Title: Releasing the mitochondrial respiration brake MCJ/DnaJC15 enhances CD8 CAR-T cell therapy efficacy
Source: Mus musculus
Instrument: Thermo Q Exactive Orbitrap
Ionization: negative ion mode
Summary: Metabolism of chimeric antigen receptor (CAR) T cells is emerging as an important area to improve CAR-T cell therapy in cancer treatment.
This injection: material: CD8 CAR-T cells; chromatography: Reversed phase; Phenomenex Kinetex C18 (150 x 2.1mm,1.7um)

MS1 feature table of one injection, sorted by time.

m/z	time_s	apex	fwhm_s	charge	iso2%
120.032	22	1.3e5	3	-	-
187.010	22	1.0e5	13	1	-
98.025	23	2.2e5	4	-	-
80.917	23	2.8e5	2	-	-
187.010	24	1.1e5	1	1	-
98.025	24	2.2e5	1	-	-
121.030	24	1.2e5	5	-	-
80.917	25	2.7e5	1	-	-
74.025	25	1.9e5	5	-	-
120.032	26	1.3e5	3	-	-
126.965	26	3.8e5	3	-	-
98.025	26	2.4e5	3	-	-
201.026	27	1.5e5	13	1	17
75.009	27	2.5e5	3	-	-
126.965	27	3.9e5	4	-	-
80.917	27	2.6e5	3	-	-
165.019	28	2.5e5	8	-	-
121.030	29	1.1e5	1	-	-
218.006	29	5.0e4	32	-	-
117.929	29	8.3e4	6	-	-
86.025	30	1.2e5	13	-	-
74.025	30	1.9e5	2	-	-
187.010	30	1.1e5	6	-	-
121.030	31	1.1e5	3	-	-
221.958	31	9.3e4	18	-	-
120.032	31	1.4e5	5	-	-
103.040	31	8.7e4	7	-	-
109.041	31	6.6e4	13	-	-
98.025	31	2.2e5	4	-	-
220.960	31	5.8e4	19	-	-
127.001	32	5.3e5	13	-	-
234.976	32	2.7e5	21	1	42
177.968	32	9.6e4	20	-	-
235.974	33	2.9e5	19	-	-
115.051	33	1.1e5	4	-	-
74.025	33	1.9e5	3	-	-
136.892	33	1.2e5	1	-	-
103.004	33	1.2e5	27	-	-
80.917	34	3.0e5	6	-	-
121.030	34	1.0e5	4	-	-
192.959	34	5.9e4	1	-	-
178.857	34	4.9e4	4	-	-
188.972	34	1.9e5	33	-	-
132.900	34	1.3e5	5	-	-
98.967	34	1.2e5	4	-	-
168.914	34	1.0e5	2	-	-
210.842	34	6.5e4	3	-	-
135.895	34	3.1e5	4	-	-
180.860	34	1.6e5	4	-	-
270.798	34	1.3e5	3	-	-
174.861	34	1.2e5	4	-	-
225.986	34	7.5e4	3	-	-
237.942	34	7.4e4	3	-	-
182.862	34	7.3e4	3	-	-
154.869	34	6.3e4	4	-	-
144.870	34	3.9e5	1	-	-
150.890	34	1.8e5	4	-	-
177.860	34	1.2e5	4	-	-
137.892	34	1.2e5	3	-	-
179.860	34	6.6e4	4	-	-
224.924	34	5.9e4	4	-	-
152.887	34	5.7e4	4	-	-
238.940	34	5.4e4	4	-	-
182.857	34	5.3e4	4	-	-
168.028	34	5.1e4	4	-	-
219.087	34	4.9e4	3	-	-
147.049	35	5.0e5	2	-	-
78.919	35	3.3e5	5	-	-
268.801	35	1.8e5	3	-	-
76.988	35	1.6e5	4	-	-
178.859	35	1.3e5	4	-	-
200.965	35	1.3e5	4	-	-
266.804	35	1.1e5	3	-	-
203.067	35	6.2e4	5	-	-
204.004	35	3.0e5	4	1	32
233.078	35	9.1e4	4	-	-
152.872	35	5.6e4	4	-	-
306.077	35	5.8e5	3	1	-
148.864	35	1.9e5	2	-	-
333.059	35	1.9e5	3	1	-
223.927	35	1.5e5	4	-	-
88.004	35	1.5e5	2	-	-
225.922	35	5.3e4	4	-	-
176.859	35	5.2e4	4	-	-
88.040	36	2.1e5	2	-	-
132.946	36	1.9e5	4	-	-
148.050	36	1.1e5	4	-	-
189.052	36	8.8e4	5	-	-
110.976	36	6.2e4	2	-	-
215.067	36	5.5e4	4	-	-
80.917	36	3.5e5	2	-	-
128.892	36	1.7e5	2	-	-
171.041	36	1.5e5	5	-	-
87.009	36	1.4e5	3	-	-
160.062	36	5.1e4	4	-	-
78.919	36	3.3e5	2	-	-
100.934	36	1.1e5	5	-	-
115.004	36	1.0e5	4	-	-
102.056	36	3.0e5	4	-	-
88.040	36	2.5e5	5	-	-
